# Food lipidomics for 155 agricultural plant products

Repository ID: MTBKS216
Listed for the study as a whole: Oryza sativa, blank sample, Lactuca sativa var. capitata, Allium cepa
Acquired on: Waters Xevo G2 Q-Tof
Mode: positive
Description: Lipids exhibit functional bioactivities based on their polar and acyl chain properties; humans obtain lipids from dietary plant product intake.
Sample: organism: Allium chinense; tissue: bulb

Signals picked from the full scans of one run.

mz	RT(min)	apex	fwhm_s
171.143	0.06	4.4e2	2
155.977	0.07	4.7e2	2
196.997	0.09	6.0e2	3
129.103	0.09	3.0e2	1
279.094	0.09	2.8e2	2
146.983	0.12	5.1e2	2
128.107	0.12	3.2e2	1
251.186	0.13	2.9e2	2
197.005	0.13	3.8e2	3
111.092	0.13	4.0e2	1
170.128	0.14	6.5e2	8
155.974	0.16	5.9e2	3
129.105	0.16	2.9e2	2
149.029	0.17	4.7e2	2
207.159	0.17	3.1e2	5
129.099	0.17	3.0e2	2
170.133	0.17	6.1e2	3
188.954	0.19	6.1e2	4
197.005	0.19	4.3e2	3
188.959	0.21	8.3e2	4
144.981	0.22	8.2e2	1
190.957	0.22	6.6e2	3
171.143	0.22	6.4e2	2
182.985	0.22	3.0e2	2
199.165	0.24	2.8e2	3
171.149	0.25	9.6e2	3
180.089	0.25	7.1e2	5
409.111	0.25	6.1e2	3
163.061	0.26	4.1e2	2
182.084	0.26	3.7e2	5
140.069	0.27	8.7e2	2
173.080	0.27	6.0e2	4
195.124	0.27	5.7e2	5
130.053	0.27	5.6e2	3
193.146	0.27	4.0e2	2
207.069	0.27	3.2e2	3
380.954	0.27	9.9e2	2
127.039	0.27	9.7e2	5
225.112	0.27	6.2e2	1
337.044	0.27	5.3e2	4
199.171	0.27	4.9e2	2
325.113	0.27	2.8e2	4
205.098	0.27	9.7e2	2
240.157	0.27	9.6e2	1
195.121	0.27	9.5e2	3
235.156	0.27	9.3e2	3
138.013	0.27	8.0e2	3
145.050	0.27	7.7e2	5
299.001	0.27	6.1e2	3
335.039	0.27	6.0e2	3
215.126	0.27	5.2e2	3
553.019	0.27	5.0e2	5
382.074	0.27	4.8e2	3
239.148	0.27	4.7e2	5
427.003	0.27	4.3e2	2
499.062	0.27	3.7e2	3
323.025	0.28	8.3e2	1
288.977	0.28	5.9e2	2
155.105	0.28	5.8e2	5
383.077	0.28	5.6e2	1
201.000	0.28	4.9e2	3
132.105	0.28	3.8e2	4
557.010	0.28	9.4e2	3
210.991	0.28	8.7e2	2
413.031	0.28	8.7e2	2
277.025	0.28	8.0e2	3
313.004	0.28	6.1e2	2
194.115	0.28	5.8e2	3
382.095	0.28	4.0e2	4
121.042	0.28	4.0e2	2
147.078	0.28	3.0e2	2
537.020	0.29	9.6e2	3
256.980	0.29	9.2e2	4
321.012	0.29	6.8e2	2
235.029	0.29	6.5e2	2
442.995	0.29	5.0e2	2
207.158	0.29	4.0e2	8
409.020	0.29	3.4e2	2
339.015	0.29	8.9e2	2
133.015	0.29	8.4e2	4
171.151	0.29	8.4e2	2
116.071	0.29	6.4e2	3
306.993	0.29	6.3e2	3
165.102	0.29	6.0e2	2
341.041	0.29	5.7e2	6
419.020	0.29	5.2e2	2
541.004	0.29	5.0e2	3
523.013	0.29	4.8e2	2
117.093	0.29	3.8e2	4
344.152	0.30	8.8e2	4
179.004	0.30	8.2e2	1
423.010	0.30	7.8e2	3
213.024	0.30	6.6e2	2
182.081	0.30	5.3e2	2
390.994	0.30	3.9e2	1
139.049	0.30	3.8e2	3
405.058	0.30	3.1e2	2
115.076	0.30	8.2e2	4
371.046	0.30	6.5e2	5
342.997	0.30	6.0e2	5
179.023	0.30	5.6e2	4
120.081	0.30	4.6e2	5
106.979	0.30	4.5e2	5
178.053	0.30	4.3e2	3
149.932	0.31	7.8e2	4
130.048	0.31	7.3e2	4
175.121	0.31	7.0e2	2
115.038	0.31	6.3e2	8
204.060	0.31	5.6e2	4
155.975	0.31	4.3e2	8
158.994	0.31	3.6e2	8
199.135	0.31	2.9e2	6
179.058	0.31	7.1e2	3
283.982	0.31	5.8e2	4
365.059	0.31	5.6e2	2
162.059	0.31	5.0e2	2
190.958	0.31	3.7e2	2
303.051	0.31	3.6e2	2
179.054	0.31	9.6e2	4
253.033	0.31	8.3e2	2
145.034	0.31	6.1e2	6
420.996	0.31	5.9e2	2
225.009	0.31	4.2e2	4
178.045	0.31	4.0e2	3
391.038	0.32	8.4e2	7
139.001	0.32	7.9e2	2
344.138	0.32	7.3e2	4
202.120	0.32	5.8e2	4
497.054	0.32	4.6e2	2
110.939	0.32	4.3e2	5
255.085	0.32	4.2e2	2
531.026	0.32	3.9e2	3
197.044	0.32	2.9e2	4
118.998	0.33	9.2e2	5
165.040	0.33	7.6e2	6
251.182	0.33	5.4e2	3
177.056	0.33	4.8e2	4
355.003	0.33	4.3e2	4
471.096	0.33	3.3e2	5
101.060	0.33	2.9e2	6
206.996	0.33	7.1e2	4
202.126	0.33	6.3e2	3
300.026	0.33	6.0e2	5
375.022	0.33	5.6e2	5
253.041	0.33	5.0e2	3
111.029	0.33	4.2e2	5
207.136	0.33	4.1e2	5
303.067	0.33	4.0e2	4
333.001	0.33	3.7e2	3
273.043	0.33	3.7e2	3
439.119	0.33	3.1e2	3
109.104	0.34	4.7e2	3
413.052	0.34	4.3e2	5
253.026	0.34	3.9e2	3
121.013	0.34	2.9e2	7
165.025	0.35	7.4e2	3
207.064	0.35	6.4e2	4
375.008	0.35	5.7e2	3
142.999	0.35	5.1e2	6
192.982	0.37	9.9e2	4
153.072	0.37	8.3e2	4
566.999	0.37	5.1e2	5
227.160	0.37	4.9e2	3
359.090	0.37	4.2e2	5
163.134	0.37	4.1e2	6
190.962	0.37	3.4e2	4
220.033	0.38	6.8e2	3
284.978	0.38	6.8e2	3
190.954	0.38	4.2e2	4
286.999	0.38	5.2e2	3
180.998	0.38	3.7e2	5
324.034	0.39	3.5e2	2
122.995	0.40	7.1e2	4
146.017	0.40	5.6e2	5
449.018	0.40	3.1e2	2
142.967	0.40	3.0e2	5
171.148	0.40	7.8e2	3
429.017	0.40	7.5e2	2
406.936	0.40	7.3e2	6
284.040	0.40	6.4e2	3
111.025	0.40	3.3e2	6
307.028	0.40	3.1e2	3
398.050	0.40	6.5e2	3
566.991	0.40	6.5e2	2
568.002	0.40	5.1e2	3
144.977	0.41	8.2e2	2
583.063	0.41	8.2e2	3
239.039	0.41	6.2e2	2
362.966	0.41	6.0e2	3
360.943	0.41	4.0e2	2
240.984	0.41	6.6e2	4
147.925	0.41	6.1e2	2
127.022	0.41	3.8e2	3
165.020	0.41	3.4e2	9
237.019	0.41	2.9e2	2
221.028	0.42	6.5e2	7
301.031	0.42	5.2e2	2
408.944	0.42	4.7e2	7
503.046	0.42	3.7e2	1
318.989	0.42	3.2e2	2
